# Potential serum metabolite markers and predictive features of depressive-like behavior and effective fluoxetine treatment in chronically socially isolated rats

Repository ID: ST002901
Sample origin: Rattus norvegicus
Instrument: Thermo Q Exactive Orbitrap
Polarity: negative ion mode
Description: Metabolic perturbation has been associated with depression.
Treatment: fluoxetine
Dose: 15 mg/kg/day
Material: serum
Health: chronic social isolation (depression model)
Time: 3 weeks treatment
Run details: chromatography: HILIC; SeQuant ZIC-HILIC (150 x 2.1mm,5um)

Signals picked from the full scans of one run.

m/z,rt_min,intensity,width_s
71.0139,15.81,1.0e5,72
194.9283,15.81,1.0e5,10
158.8477,15.81,7.4e4,16
214.8806,15.81,6.6e4,13
143.8662,15.81,6.6e4,13
201.1251,15.81,6.4e4,13
191.8559,15.81,5.9e4,16
170.8342,15.81,5.0e4,13
336.8587,15.81,4.6e4,30
89.0148,15.81,4.5e4,39
183.8490,15.81,4.4e4,16
166.8341,15.81,4.3e4,16
196.8855,15.81,3.7e4,20
185.8664,15.81,3.6e4,13
112.9387,15.81,3.0e4,16
122.8955,15.81,2.8e4,13
172.8308,15.81,2.8e4,16
98.9652,15.81,2.8e4,13
168.8372,15.81,2.8e4,20
97.9604,15.81,2.6e4,13
315.8332,15.81,2.4e4,13
208.9743,15.81,2.4e4,16
185.8462,15.81,2.3e4,16
238.8918,15.81,2.2e4,13
152.8962,15.81,2.0e4,16
260.8732,15.81,1.8e4,13
125.8743,15.81,1.7e4,16
154.9198,15.81,1.7e4,16
232.9227,15.81,1.6e4,16
197.8904,15.81,1.5e4,39
89.0079,15.81,1.4e4,89
175.0257,15.81,1.3e4,36
192.9333,15.81,1.2e4,53
174.8296,15.81,1.1e4,23
163.8739,15.81,1.1e4,13
241.9165,15.81,1.1e4,20
147.9431,15.81,8.7e3,33
231.9319,15.87,2.2e5,43
164.9484,15.87,8.2e4,20
187.9426,15.87,3.8e4,43
203.1044,15.87,3.7e4,10
186.9303,15.87,3.0e4,20
160.8979,15.87,3.0e4,135
297.1202,15.87,1.8e4,16
240.9111,15.87,1.4e4,46
229.9374,15.87,1.1e4,39
191.0207,15.87,8.3e3,23
187.1208,15.92,3.8e5,23
118.9054,15.92,2.2e5,20
274.1409,15.92,1.9e5,13
162.8950,15.92,3.6e4,122
232.9319,15.92,1.8e4,43
254.9170,15.92,1.6e4,20
165.0203,15.92,1.4e4,39
298.9432,15.92,9.3e3,13
264.8721,15.92,8.2e3,13
116.9085,15.98,2.2e5,53
207.9191,15.98,1.1e4,53
182.9894,15.98,8.4e3,39
75.0090,16.03,4.3e5,95
137.0362,16.03,4.2e4,13
89.0156,16.09,4.2e4,33
154.0142,16.09,2.5e4,13
80.9752,16.09,2.1e4,138
157.0516,16.09,1.9e4,46
268.0428,16.09,1.2e4,13
123.0213,16.09,9.7e3,145
162.0711,16.14,4.2e5,13
318.1428,16.14,4.1e5,13
222.0501,16.14,4.0e5,16
217.0582,16.14,2.3e5,16
135.0312,16.14,2.2e5,46
165.0413,16.14,2.0e5,63
340.1247,16.14,1.9e5,13
253.9872,16.14,1.9e5,16
118.0816,16.14,1.8e5,13
162.0773,16.14,1.7e5,13
118.0425,16.14,1.4e5,13
136.0527,16.14,1.4e5,10
133.0155,16.14,1.4e5,16
147.0311,16.14,1.3e5,16
93.0466,16.14,1.2e5,13
274.0116,16.14,7.8e4,23
231.0611,16.14,7.6e4,16
190.0397,16.14,5.9e4,16
268.0550,16.14,5.8e4,13
100.0576,16.14,5.5e4,10
212.0214,16.14,5.4e4,23
108.0579,16.14,5.4e4,16
282.0052,16.14,5.2e4,16
363.0512,16.14,5.0e4,13
294.9899,16.14,4.8e4,13
399.1007,16.14,4.5e4,16
129.0206,16.14,4.4e4,89
209.9977,16.14,3.8e4,16
226.0701,16.14,3.8e4,13
284.0025,16.14,3.7e4,13
109.0421,16.14,3.5e4,30
244.0939,16.14,3.4e4,10
165.0787,16.14,3.2e4,13
